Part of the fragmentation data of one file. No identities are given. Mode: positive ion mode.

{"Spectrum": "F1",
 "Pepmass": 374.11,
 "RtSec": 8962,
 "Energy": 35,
 "m_z": [358.03, 350.85, 356.00, 373.82, 301.85, 333.00, 314.10, 303.43, 328.90, 285.94, 356.98, 330.17, 331.07, 317.98, 350.10, 345.96, 257.95, 284.01, 247.14, 300.00, 301.16, 268.13],
 "rel_int": [100, 51, 48, 46, 33, 24, 17, 16, 16, 16, 14, 12, 10, 10, 9, 8, 8, 8, 8, 7, 7, 7]}

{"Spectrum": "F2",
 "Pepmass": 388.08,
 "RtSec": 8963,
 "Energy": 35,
 "m_z": [370.07, 387.87, 364.68, 316.02, 328.13, 371.21, 346.97, 272.09, 346.05, 369.27, 344.15, 271.01, 261.86, 259.83, 361.54, 270.22, 378.59, 299.15, 329.20, 343.25, 311.66, 315.04],
 "rel_int": [100, 91, 77, 55, 49, 43, 39, 39, 35, 34, 32, 31, 31, 26, 25, 23, 22, 22, 18, 17, 16, 16]}

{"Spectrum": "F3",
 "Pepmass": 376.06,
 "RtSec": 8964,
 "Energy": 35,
 "m_z": [357.92, 352.72, 375.95, 332.00, 347.81, 316.16, 333.82, 332.95, 288.01, 334.94, 330.88, 247.95, 359.90, 318.15, 363.80, 303.94, 317.03, 302.02, 262.84, 304.89, 246.99, 269.99],
 "rel_int": [100, 87, 87, 82, 47, 38, 32, 30, 30, 29, 27, 25, 25, 25, 25, 24, 23, 22, 19, 18, 15, 15]}

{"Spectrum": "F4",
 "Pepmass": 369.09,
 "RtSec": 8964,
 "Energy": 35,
 "m_z": [368.88, 350.89, 345.87, 327.94, 326.96, 325.06, 281.10, 298.97, 344.65, 340.88, 363.68, 358.73, 282.11, 298.12, 310.08, 313.12, 308.90, 314.53, 297.04, 324.15, 342.84, 357.52],
 "rel_int": [100, 77, 75, 60, 58, 35, 31, 24, 24, 24, 22, 19, 19, 18, 15, 14, 13, 12, 12, 11, 11, 10]}

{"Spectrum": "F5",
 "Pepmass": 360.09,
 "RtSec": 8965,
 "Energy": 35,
 "m_z": [342.04, 336.74, 315.87, 359.98, 286.07, 287.96, 244.06, 318.92, 300.10, 271.94, 317.13, 319.91, 289.10, 290.03, 270.08, 318.19, 301.92, 344.87, 303.38, 287.30, 341.11, 304.19],
 "rel_int": [100, 92, 77, 72, 61, 53, 49, 47, 35, 33, 31, 27, 26, 26, 25, 24, 21, 19, 18, 18, 17, 16]}

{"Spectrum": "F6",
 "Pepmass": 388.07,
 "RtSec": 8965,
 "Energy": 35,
 "m_z": [387.68, 370.10, 364.86, 316.03, 345.96, 371.11, 343.95, 369.42, 346.92, 327.90, 252.97, 364.10, 271.04, 314.00, 372.99, 312.28, 307.12, 300.03, 317.04, 330.03, 259.01, 314.96],
 "rel_int": [100, 76, 67, 53, 49, 34, 32, 26, 26, 24, 23, 23, 20, 19, 18, 18, 17, 16, 15, 15, 14, 13]}

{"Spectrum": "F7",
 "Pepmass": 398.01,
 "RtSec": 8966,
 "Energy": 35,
 "m_z": [356.08, 373.73, 383.07, 380.01, 397.90, 340.87, 310.09, 379.35, 279.04, 323.07, 340.04, 338.22, 374.91, 339.33, 282.16, 321.39, 323.96, 308.12, 277.97, 286.34, 325.20, 353.84],
 "rel_int": [100, 99, 81, 73, 64, 56, 53, 35, 31, 30, 26, 25, 24, 20, 20, 19, 19, 18, 18, 16, 16, 15]}

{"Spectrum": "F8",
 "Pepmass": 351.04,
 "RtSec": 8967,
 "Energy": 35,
 "m_z": [327.88, 350.74, 333.09, 274.84, 306.98, 309.81, 325.05, 322.77, 272.98, 276.95, 307.99, 327.06, 290.96, 292.84, 345.69, 262.92, 280.04, 332.47, 295.08, 293.98, 336.00, 278.98],
 "rel_int": [100, 94, 68, 58, 57, 55, 43, 39, 32, 30, 27, 25, 25, 22, 15, 15, 14, 14, 14, 13, 11, 10]}

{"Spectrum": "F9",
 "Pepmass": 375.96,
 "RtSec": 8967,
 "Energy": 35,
 "m_z": [358.02, 375.65, 331.83, 246.86, 352.85, 334.91, 347.90, 303.92, 332.92, 358.99, 248.08, 316.05, 288.17, 303.00, 315.06, 363.78, 333.77, 331.07, 317.98, 302.18, 304.90, 330.09],
 "rel_int": [100, 73, 46, 39, 37, 33, 31, 30, 30, 29, 29, 26, 25, 24, 20, 19, 18, 18, 17, 17, 17, 16]}

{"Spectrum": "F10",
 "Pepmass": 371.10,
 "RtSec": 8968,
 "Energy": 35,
 "m_z": [355.02],
 "rel_int": [100]}

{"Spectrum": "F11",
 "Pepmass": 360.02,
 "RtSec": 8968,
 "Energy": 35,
 "m_z": [359.80, 341.93, 336.73, 316.03, 285.67, 287.79, 319.00, 317.99, 300.16, 244.03, 272.12, 290.02, 302.09, 270.01, 289.28, 299.36, 351.03, 304.11, 317.12, 315.07, 333.90, 347.99],
 "rel_int": [100, 95, 88, 60, 56, 56, 44, 33, 32, 32, 26, 26, 21, 17, 17, 17, 15, 14, 14, 14, 13, 13]}

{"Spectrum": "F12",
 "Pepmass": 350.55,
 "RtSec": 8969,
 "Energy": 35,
 "m_z": [326.89, 331.95, 305.97, 275.14, 272.93, 289.95, 308.94, 276.07, 278.89, 350.78, 327.86, 307.99, 306.89, 288.02, 259.79, 325.99, 333.19, 273.90, 321.76, 291.00, 277.77, 322.87],
 "rel_int": [100, 89, 80, 74, 56, 54, 53, 45, 43, 42, 41, 37, 34, 34, 34, 34, 30, 30, 28, 28, 25, 25]}
